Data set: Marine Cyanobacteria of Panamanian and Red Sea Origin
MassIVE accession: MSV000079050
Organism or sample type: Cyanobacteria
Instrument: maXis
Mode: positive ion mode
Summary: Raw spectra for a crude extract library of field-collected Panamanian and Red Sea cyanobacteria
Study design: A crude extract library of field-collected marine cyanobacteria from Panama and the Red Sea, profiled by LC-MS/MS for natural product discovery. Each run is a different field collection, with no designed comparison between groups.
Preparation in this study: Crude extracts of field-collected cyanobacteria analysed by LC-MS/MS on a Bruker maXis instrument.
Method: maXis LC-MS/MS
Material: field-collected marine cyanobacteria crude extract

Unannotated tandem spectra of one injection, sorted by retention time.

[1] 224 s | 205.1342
**≤ 10 %** 145.0592; 152.0594; 161.0869; 161.9741; 175.0607; 179.0543; 179.1236; 183.0427; 196.1246
**> 30 %** 178.1196; 205.1321

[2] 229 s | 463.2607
**≤ 10 %** 199.1434; 212.1316
**10–30 %** 158.0802; 209.1317; 211.1495; 213.1633; 319.2400; 413.2858; 431.2979; 448.3062; 463.2596
**> 30 %** 337.2539; 412.2829; 430.2923

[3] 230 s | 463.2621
**10–30 %** 159.1183; 209.1362; 211.1501; 213.1648; 227.1799; 263.1777; 319.2432; 413.2873; 431.2980; 448.3048; 463.2574
**> 30 %** 337.2513; 412.2843; 430.2950

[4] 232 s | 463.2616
**≤ 10 %** 145.1001; 159.1198; 227.1433; 239.1822; 431.3016
**10–30 %** 199.1480; 209.1312; 319.2424; 413.2857; 448.3045; 463.2581
**> 30 %** 337.2535; 412.2846; 430.2945

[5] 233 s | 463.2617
**≤ 10 %** 109.1015; 158.0826; 171.1152; 199.1483; 227.1432; 241.1964; 295.2408; 319.2434
**10–30 %** 209.1331; 337.2524; 413.2863; 448.3075
**> 30 %** 412.2851; 430.2964

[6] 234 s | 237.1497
**≤ 10 %** 51.9190; 105.0697; 192.1027; 193.1225; 195.0635; 216.0981; 235.1294
**10–30 %** 100.0741
**> 30 %** 237.1462

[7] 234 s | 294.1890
**≤ 10 %** 109.0660; 148.0397; 208.1076; 212.1085; 214.9186; 236.1482; 244.1394; 273.1442
**10–30 %** 182.0991; 248.1441; 249.1513; 250.1543
**> 30 %** 220.1121; 294.1870

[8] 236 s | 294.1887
**≤ 10 %** 141.1526; 143.0896; 165.0715; 203.1421; 207.1044; 208.1041; 222.1205; 232.1050
**10–30 %** 220.1140; 221.1164; 249.1447; 250.1596
**> 30 %** 248.1459; 294.1863

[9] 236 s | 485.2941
**10–30 %** 159.0035; 229.1621; 249.1512; 415.2972
**> 30 %** 259.0565; 319.2322; 337.2491; 412.2828; 413.2754; 430.2950; 449.2990; 466.3123; 467.3153; 483.2629

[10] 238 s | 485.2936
**10–30 %** 109.0660; 161.0994; 425.1224; 430.2922; 470.2869
**> 30 %** 177.1194; 209.1281; 259.0531; 337.2554; 338.2577; 412.2814; 466.3130; 471.3028; 483.2495

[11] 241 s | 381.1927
**≤ 10 %** 109.1046; 123.0813; 170.0751; 255.1079; 284.1620; 287.1637; 302.6992; 321.1838; 373.7165
**10–30 %** 151.0763; 191.1432; 267.1784; 379.2091
**> 30 %** 381.1878

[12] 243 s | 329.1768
**≤ 10 %** 121.1013; 137.1038; 147.0805; 165.0926; 166.0643; 194.0733; 199.1453; 253.1507; 287.1165; 327.1776
**> 30 %** 329.1739

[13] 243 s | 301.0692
**≤ 10 %** 101.0421; 113.1008; 147.1142; 165.0178; 184.0840; 185.1053; 209.1124; 213.1232; 244.1361; 263.1206; 275.0866; 279.1654
**10–30 %** 299.1089
**> 30 %** 301.0657

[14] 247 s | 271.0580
**≤ 10 %** 105.0691; 112.0745; 119.0861; 147.1202; 171.0058; 207.0900; 211.1475; 231.1505; 235.1235; 242.0742; 255.1780; 262.1428
**10–30 %** 253.1352
**> 30 %** 271.0558

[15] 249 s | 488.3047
**≤ 10 %** 271.0524; 337.2529; 358.6617; 367.2014; 412.2845; 433.3089; 450.2256; 468.3054; 470.2901; 485.1584; 485.2806; 486.2890
**10–30 %** 413.2704
**> 30 %** 488.2980

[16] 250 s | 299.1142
**> 30 %** 112.0290; 129.0700; 143.0350; 163.1087; 183.0359; 198.0384; 201.1657; 211.0829; 237.0812; 243.0403; 243.1211; 253.1382; 280.0236; 297.1686

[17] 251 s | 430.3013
**10–30 %** 111.0774; 157.0990; 159.1166; 171.1154; 199.1456; 201.1648; 209.1286; 225.1596; 229.1604; 319.2420; 338.2548; 413.2868
**> 30 %** 337.2516; 412.2852

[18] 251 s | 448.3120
**≤ 10 %** 145.0993; 227.1429; 283.2064
**10–30 %** 159.1176; 199.1490; 209.1311; 213.1640; 319.2428; 337.2537; 431.3065; 448.3099
**> 30 %** 412.2846; 413.2854; 430.2955

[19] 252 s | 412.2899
**> 30 %** 75.9564; 83.0261; 105.0667; 121.1025; 135.1178; 145.0996; 158.0796; 209.1330; 227.1459; 263.1775; 319.2394; 337.2516; 338.2513; 409.2205

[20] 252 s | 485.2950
**10–30 %** 158.0800; 159.1173; 209.1297; 319.2417; 413.2798; 431.2972; 467.3186; 470.2889
**> 30 %** 337.2517; 412.2844; 430.2943; 448.3052; 466.3136; 485.2908

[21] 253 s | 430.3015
**10–30 %** 129.0678; 160.1240; 169.1028; 199.1485; 203.1054; 209.1373; 213.1637; 227.1442; 319.2375; 338.2550; 427.2680
**> 30 %** 337.2521; 412.2845; 413.2863

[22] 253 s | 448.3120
**10–30 %** 157.1005; 171.1171; 183.1159; 209.1314; 211.1463; 213.1628; 227.1430; 319.2413; 337.2533; 412.3495; 431.2965
**> 30 %** 412.2859; 413.2905; 430.2967

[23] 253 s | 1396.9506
**≤ 10 %** 319.2445; 337.2550; 413.2874; 449.3093; 468.3187
**10–30 %** 431.2953; 933.6329
**> 30 %** 412.2855; 430.2958; 448.3063; 466.3176; 467.3226; 931.6266; 932.6316

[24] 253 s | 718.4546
**10–30 %** 319.2559; 337.2544; 413.2853; 430.2952; 431.3006; 448.3073; 466.3176; 485.2914; 488.2954; 506.2617; 522.2705
**> 30 %** 412.2821; 504.2612; 505.2651

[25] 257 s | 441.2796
**≤ 10 %** 113.0807; 121.0620; 145.1035; 173.0869; 190.0873; 195.1162; 223.1448; 284.1274; 407.2267; 439.2638
**10–30 %** 107.0489; 252.1949
**> 30 %** 112.0755; 441.2757

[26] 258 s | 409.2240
**≤ 10 %** 157.1023; 159.0798; 163.1125; 202.0751; 266.1459; 307.1413; 309.1324; 320.7174; 369.1644; 377.1967; 393.2773
**10–30 %** 137.0660; 407.2448
**> 30 %** 409.2197

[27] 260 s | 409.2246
**≤ 10 %** 105.0707; 107.0863; 122.0553; 133.0995; 137.0620; 177.0850; 215.1431; 222.0500; 294.1450; 297.1802; 407.1864; 407.3053
**> 30 %** 407.2384; 409.2200

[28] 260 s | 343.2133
**≤ 10 %** 112.0718; 125.0973; 129.0686; 137.0565; 254.0810; 257.1355; 277.1688; 320.1654
**10–30 %** 183.1167; 240.2309; 249.1859; 341.1567; 341.1991
**> 30 %** 343.2088

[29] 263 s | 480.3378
**≤ 10 %** 243.1852; 283.1345
**10–30 %** 129.0703; 161.1275; 213.1653; 319.2460; 337.2528; 338.2630; 427.3018; 444.3112; 445.3119; 462.3240; 477.2832
**> 30 %** 426.2990

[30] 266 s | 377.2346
**≤ 10 %** 105.0677; 147.1118; 158.1092; 198.1539; 226.0835; 267.0873; 279.1189
**10–30 %** 131.0859; 133.1011; 157.1046; 175.0713; 286.1602
**> 30 %** 375.2139; 377.2294

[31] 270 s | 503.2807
**≤ 10 %** 132.0492; 139.0761; 157.1041; 163.1104; 210.1175; 287.1460; 500.2517; 501.2404; 501.3373
**10–30 %** 100.1119
**> 30 %** 131.0495; 156.1014; 286.1443; 503.2752

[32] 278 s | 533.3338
**≤ 10 %** 105.0678; 109.0661; 160.1367; 213.0161; 263.1584; 286.1388; 356.2181; 389.2209; 497.2908; 531.2605
**10–30 %** 177.1315; 531.2045; 531.3167
**> 30 %** 533.3264

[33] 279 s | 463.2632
**10–30 %** 174.0466; 185.1533; 187.0527; 213.0716; 218.1151; 246.1852; 357.2110
**> 30 %** 172.0367; 173.0452; 186.0534; 212.0682; 274.1765; 275.1811; 356.2079

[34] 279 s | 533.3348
**≤ 10 %** 131.0488; 131.0864; 149.1305; 168.1339; 179.0834; 202.1399; 222.0824; 291.1474; 329.1920; 353.2031; 498.2886; 530.2060; 531.2591
**> 30 %** 533.3292

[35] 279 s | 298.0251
**≤ 10 %** 180.0833; 251.0200; 253.0193; 280.0117; 296.0259; 296.2215; 298.0230
**10–30 %** 216.0425; 217.0458; 252.0159; 278.0146
**> 30 %** 214.0420; 215.0487; 250.0183

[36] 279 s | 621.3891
**≤ 10 %** 237.1516; 252.0107; 295.0904; 295.1826; 303.1631; 340.1061; 359.1855; 401.1933; 490.4838; 539.9499; 619.3448
**10–30 %** 299.1788; 377.2313
**> 30 %** 621.3808

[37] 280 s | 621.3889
**≤ 10 %** 200.0938; 211.0670; 215.0469; 284.1254; 299.1869; 331.1907; 349.2024; 377.2341; 398.6998; 426.2467; 428.1842; 619.4092; 619.5026
**> 30 %** 621.3810

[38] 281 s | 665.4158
**≤ 10 %** 99.0806; 278.0172; 333.1196; 356.1793; 384.1949; 391.0016; 407.2473; 457.0917; 663.4139
**10–30 %** 133.1026; 313.1466; 379.2497; 442.1846
**> 30 %** 665.4081

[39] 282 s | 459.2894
**10–30 %** 161.0993; 172.0350; 208.0957; 212.0738; 274.1805; 300.1751; 331.1506; 344.1820; 457.2508
**> 30 %** 112.0753; 186.0526; 252.1967; 302.1406; 459.2846

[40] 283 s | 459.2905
**≤ 10 %** 105.0717; 115.0517; 135.0777; 290.1400
**10–30 %** 113.0771; 172.0371; 274.1791; 302.1382; 459.2840
**> 30 %** 112.0755; 186.0513; 208.0975; 252.1959; 457.2533

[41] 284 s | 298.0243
**≤ 10 %** 218.0480; 251.0187; 253.0148; 278.0140; 280.0113; 281.0110; 296.0237; 298.0222
**10–30 %** 216.0417; 217.0466; 250.0187; 252.0171
**> 30 %** 214.0427; 215.0500

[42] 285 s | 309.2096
**≤ 10 %** 119.0851; 123.0396; 123.1206; 145.1029; 171.1037; 196.1402; 235.1757; 245.1932
**10–30 %** 125.0958; 223.1286; 273.1851; 292.2000; 307.1906
**> 30 %** 291.1958

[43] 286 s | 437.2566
**≤ 10 %** 95.0551; 178.0911; 185.1564; 269.1528; 335.2355; 434.2170; 435.2392
**10–30 %** 107.0492; 190.0847; 272.1290; 284.1302; 437.2511
**> 30 %** 112.0756; 252.1963

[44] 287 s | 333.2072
**≤ 10 %** 109.0266; 125.0929; 134.0749; 136.1175; 171.1180; 177.1671; 219.1405; 225.1048; 234.1599; 259.0846; 289.1405
**10–30 %** 233.1526
**> 30 %** 331.1870; 333.2047

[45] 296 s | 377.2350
**≤ 10 %** 105.0684; 123.0801; 131.0861; 133.0964; 157.0949; 185.1517; 189.1235; 211.1371; 241.1941; 278.1584; 283.2119; 284.2090; 313.1316
**> 30 %** 377.2306

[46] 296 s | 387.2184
**≤ 10 %** 97.0677; 131.0884; 149.0214; 171.1022; 175.0151; 181.1225; 211.1322; 273.1804; 331.1277; 333.2458; 340.2351; 371.2751
**10–30 %** 283.1655
**> 30 %** 387.2133

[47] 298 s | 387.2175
**10–30 %** 211.1302; 223.1415; 235.1647; 313.1389; 371.2811; 385.2248
**> 30 %** 145.1030; 161.0927; 171.1038; 175.0155; 275.0683; 293.2059; 331.1302; 369.2775

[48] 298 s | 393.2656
**≤ 10 %** 125.0904; 143.0807; 176.1200; 193.0075; 195.1214; 277.2102; 373.3009; 375.2565; 391.2076
**10–30 %** 149.0219; 211.1302; 313.1360
**> 30 %** 391.2431; 393.2598

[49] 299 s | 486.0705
**10–30 %** 151.1091; 188.0746; 270.0401; 325.1809; 467.3225; 469.1598; 483.2520; 484.2723; 484.3524
**> 30 %** 171.1109; 185.1545; 409.2521; 484.2147; 486.0657

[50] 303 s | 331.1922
**> 30 %** 65.8996; 95.0788; 95.0942; 107.0876; 114.0886; 119.0854; 124.1670; 140.0702; 145.0996; 170.1930; 187.1420; 237.1670; 255.1684; 283.1172

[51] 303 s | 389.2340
**10–30 %** 147.0757; 171.1034; 185.1512; 192.1165; 197.0796; 259.1389; 267.0777; 273.1831; 350.1694; 374.2474; 378.2130; 387.2545
**> 30 %** 149.0225; 389.2302

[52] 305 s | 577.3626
**≤ 10 %** 185.1541; 186.1541; 269.2076; 287.1638; 288.1960; 347.1352; 405.2549; 419.2208; 432.6884; 443.8631; 574.0982; 574.2900; 575.3204
**> 30 %** 577.3553

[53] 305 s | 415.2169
**≤ 10 %** 120.0883; 129.0553; 131.0856; 133.0629; 136.0858; 197.0719; 279.1216; 281.1360; 289.1049
**10–30 %** 135.0806; 413.2274; 413.2772; 415.2150
**> 30 %** 119.0856

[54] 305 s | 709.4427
**≤ 10 %** 185.1549; 186.1546; 250.1893; 321.2204; 327.1587; 335.1656; 347.1296; 348.1378; 419.1810; 437.1884; 437.2759; 451.6864; 527.1976
**> 30 %** 709.4342

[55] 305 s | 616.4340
**≤ 10 %** 133.0843; 228.1157; 233.0806; 322.1399; 347.1384; 402.2019; 457.2528; 460.2481; 477.7245; 614.3309
**10–30 %** 186.1573; 599.3991; 600.4123
**> 30 %** 185.1539

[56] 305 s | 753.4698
**≤ 10 %** 321.1162; 332.1939; 347.1269; 412.2310; 419.2461; 447.1693; 539.2156
**10–30 %** 389.2195; 434.2026; 437.1919; 438.1894; 463.2540; 749.5262
**> 30 %** 753.4594

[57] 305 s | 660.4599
**≤ 10 %** 171.0735; 178.7828; 205.0259; 221.1501; 317.2277; 349.1961; 424.7451; 433.2223; 452.7310
**10–30 %** 186.1545; 347.1365; 643.4292
**> 30 %** 185.1537; 660.4543

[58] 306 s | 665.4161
**≤ 10 %** 128.0575; 176.0657; 217.1313; 266.0808; 321.1661; 355.1978; 358.2042; 389.2220; 437.1868; 459.2574; 507.2699; 663.3364; 663.3950
**> 30 %** 665.4074

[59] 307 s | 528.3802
**≤ 10 %** 133.0842; 182.9041; 187.1530; 194.1063; 215.0927; 218.1258; 245.1534; 317.2339; 393.8933; 525.3033
**10–30 %** 186.1561; 511.3451; 512.3558
**> 30 %** 185.1532

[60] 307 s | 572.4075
**≤ 10 %** 109.1034; 111.0543; 124.0141; 152.0617; 176.0437; 317.2253; 494.2172; 569.3501; 570.3322
**10–30 %** 186.1571; 555.3741; 556.3758
**> 30 %** 185.1535; 572.3992

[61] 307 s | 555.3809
**≤ 10 %** 131.0136; 133.0337; 135.0437; 197.0126; 206.1094; 219.0580; 268.1089; 361.1671; 406.2122; 553.2507; 553.2982
**10–30 %** 186.1576; 555.3757
**> 30 %** 185.1537

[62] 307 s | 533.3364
**≤ 10 %** 121.1035; 213.1030; 217.1576; 230.0571; 298.1491; 333.1913; 354.2049; 375.1997; 501.2897; 511.1696; 523.2047; 531.2231; 531.2935
**> 30 %** 533.3301

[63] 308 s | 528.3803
**≤ 10 %** 131.0486; 134.0955; 171.1178; 279.2029; 289.1589; 338.1138; 365.1046; 449.2380; 484.2537
**10–30 %** 186.1558; 512.3392; 528.3766
**> 30 %** 185.1528; 511.3478

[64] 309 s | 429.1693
**≤ 10 %** 95.0833; 107.0859; 215.0878; 354.2029
**10–30 %** 111.0817; 156.1383; 217.1954; 235.2061; 267.2182; 352.2018; 371.2199; 429.1629
**> 30 %** 266.2107; 370.2122

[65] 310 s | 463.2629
**≤ 10 %** 173.0442; 187.0539; 212.0671; 246.1855; 271.1049; 355.1989; 357.2136; 358.2121; 461.2844
**10–30 %** 172.0373; 186.0533; 274.1791; 356.2073
**> 30 %** 463.2574

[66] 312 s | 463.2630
**≤ 10 %** 132.0442; 172.0368; 173.0429; 197.0911; 215.0511; 246.1822; 274.1777; 356.2051; 357.2108; 444.2200; 460.2733; 461.2803
**10–30 %** 186.0527
**> 30 %** 463.2582

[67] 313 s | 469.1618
**10–30 %** 115.0315; 139.1121; 143.0249; 156.1375; 161.0942; 197.0741; 353.2098; 390.2289; 391.2430; 413.2296; 469.1588
**> 30 %** 352.2034; 389.2308; 412.2275

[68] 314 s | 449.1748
**10–30 %** 131.0855; 135.1125; 143.0861; 157.1058; 159.1155; 239.1814; 257.1905; 275.2014; 339.1132; 349.2383; 368.2463; 447.1719; 449.1718
**> 30 %** 367.2469

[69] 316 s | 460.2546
**≤ 10 %** 173.0439; 300.1816
**10–30 %** 107.0485; 187.0570; 212.0694; 306.1114; 357.2126; 391.1891; 458.2875
**> 30 %** 172.0373; 186.0530; 274.1794; 356.2078; 460.2499

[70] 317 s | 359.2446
**≤ 10 %** 155.1074; 169.1079; 187.1299; 195.1055; 211.1330; 257.1783; 275.2040; 299.1396; 305.2142; 325.9641; 326.2381; 357.2816
**10–30 %** 293.2125
**> 30 %** 359.2405

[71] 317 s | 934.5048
**≤ 10 %** 274.1720; 356.2078; 434.2065; 436.2069; 441.2694; 460.2503; 465.2602; 495.2321; 496.2277; 497.2305; 542.2279
**10–30 %** 464.2612; 494.2290
**> 30 %** 463.2585

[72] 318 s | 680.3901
**≤ 10 %** 184.1492; 215.1434; 260.0558; 280.1106; 407.2314; 460.3236; 460.7993; 462.2064; 462.2488; 469.7571
**10–30 %** 461.2516; 461.7511
**> 30 %** 460.2486; 460.7466

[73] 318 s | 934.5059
**≤ 10 %** 434.2102; 436.2037; 437.2093; 461.2854; 463.1372; 463.3536; 465.2622; 495.2303; 496.2264; 497.2292; 542.2252
**10–30 %** 494.2281
**> 30 %** 463.2581; 464.2624

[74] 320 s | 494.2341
**≤ 10 %** 115.0289; 143.0260; 161.0999; 339.2115; 375.1946; 376.1872; 435.2092; 436.2012; 491.2384
**10–30 %** 338.2091; 374.1852; 415.2460; 434.2075
**> 30 %** 494.2291

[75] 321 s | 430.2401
**10–30 %** 98.0592; 121.1016; 139.1113; 156.1404; 161.0969; 197.0736; 235.2087; 430.2362
**> 30 %** 352.2042; 353.2089; 354.1974; 412.2267; 413.2319; 414.2238

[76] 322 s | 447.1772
**≤ 10 %** 228.0742
**10–30 %** 95.0835; 165.0924; 167.0957; 235.2084; 259.2091; 282.1282; 303.1123; 347.1300; 351.2472; 368.2498; 445.2874; 447.1745
**> 30 %** 367.2464

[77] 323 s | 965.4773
**≤ 10 %** 376.1822; 435.2162; 437.2088; 491.2338; 492.2276; 494.2965; 498.2252; 510.2664
**10–30 %** 434.2069; 436.2068; 495.2303; 497.2290
**> 30 %** 494.2289; 496.2265

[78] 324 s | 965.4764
**≤ 10 %** 347.1666; 401.1992; 412.0376; 435.2051; 436.2032; 451.2982; 492.2382; 493.2578; 495.2897; 497.2251
**10–30 %** 434.2075; 495.2310
**> 30 %** 494.2280; 496.2276

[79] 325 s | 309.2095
**≤ 10 %** 107.0873; 109.0667; 131.0842; 133.1018; 147.0516; 263.1964; 307.2211; 309.2083
**10–30 %** 169.1205; 223.1300; 273.1883; 292.1976; 307.1917
**> 30 %** 291.1951

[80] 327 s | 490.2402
**10–30 %** 98.0618; 153.1354; 169.1021; 176.9951; 210.1945; 217.1607; 281.2597; 319.1934; 431.3617; 488.3256
**> 30 %** 301.1790; 338.2144; 434.2085; 490.2409

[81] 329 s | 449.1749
**≤ 10 %** 143.0851; 165.0359; 169.1103; 311.1345; 347.1533; 349.2347; 352.2589; 415.3179
**10–30 %** 259.2070; 351.2589; 368.2505; 432.1737
**> 30 %** 367.2450; 447.1650

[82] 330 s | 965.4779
**≤ 10 %** 366.1661; 383.1794; 435.2057; 436.2017; 657.3555
**10–30 %** 347.1560; 365.1637; 497.2300; 656.3516
**> 30 %** 434.2089; 494.2284; 495.2292; 496.2253; 655.3497

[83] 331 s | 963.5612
**≤ 10 %** 347.1540; 348.1550; 383.1757; 435.2122; 436.2070; 491.2468; 656.3524
**10–30 %** 365.1606; 434.2068; 495.2302; 496.2280; 497.2289; 655.3524
**> 30 %** 494.2283

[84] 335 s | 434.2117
**≤ 10 %** 99.0412; 101.0603; 109.0631; 131.0834; 133.0997; 147.0766; 154.1217; 163.1102; 261.0799; 277.2139; 338.2123; 431.2453
**10–30 %** 431.1796
**> 30 %** 434.2068

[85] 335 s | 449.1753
**≤ 10 %** 259.2046; 275.2028; 416.2714; 429.1656; 446.2961
**10–30 %** 327.1909; 333.2335; 351.2488; 368.2525; 369.2492; 433.1723; 447.1772
**> 30 %** 367.2457; 449.1702

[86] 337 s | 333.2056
**≤ 10 %** 170.8293; 175.1505; 187.1005; 213.1148; 247.1292; 287.1572; 287.1990; 315.1640; 331.1234
**10–30 %** 185.1353; 331.2573
**> 30 %** 331.1871; 333.2049

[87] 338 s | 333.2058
**≤ 10 %** 187.1597; 209.1372; 211.1726; 285.1789
**10–30 %** 333.2009
**> 30 %** 331.1868

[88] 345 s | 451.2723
**≤ 10 %** 97.0638; 129.0693; 131.0827; 145.1006; 147.1191; 159.1178; 199.1544; 259.2039; 351.2470
**10–30 %** 368.2510; 409.2211; 449.1712
**> 30 %** 367.2455; 451.2671

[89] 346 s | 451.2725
**≤ 10 %** 119.0854; 154.1263; 237.1528; 327.2539; 351.2535; 375.2524; 416.2749; 449.2315; 449.2863
**10–30 %** 409.2160; 449.1696
**> 30 %** 367.2455; 368.2489; 451.2684

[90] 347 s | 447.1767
**≤ 10 %** 135.1170; 192.1055; 259.2029; 327.2467; 351.2210; 369.2200; 399.2664; 417.2870
**10–30 %** 137.0588; 368.2492; 398.2683; 445.2929; 447.1738
**> 30 %** 367.2462

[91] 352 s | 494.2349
**≤ 10 %** 357.1700; 375.1859; 377.1889; 436.2063
**10–30 %** 143.0240; 161.0961; 338.2116; 339.2126; 374.1904; 376.1818; 416.2490; 435.2064
**> 30 %** 415.2455; 434.2056
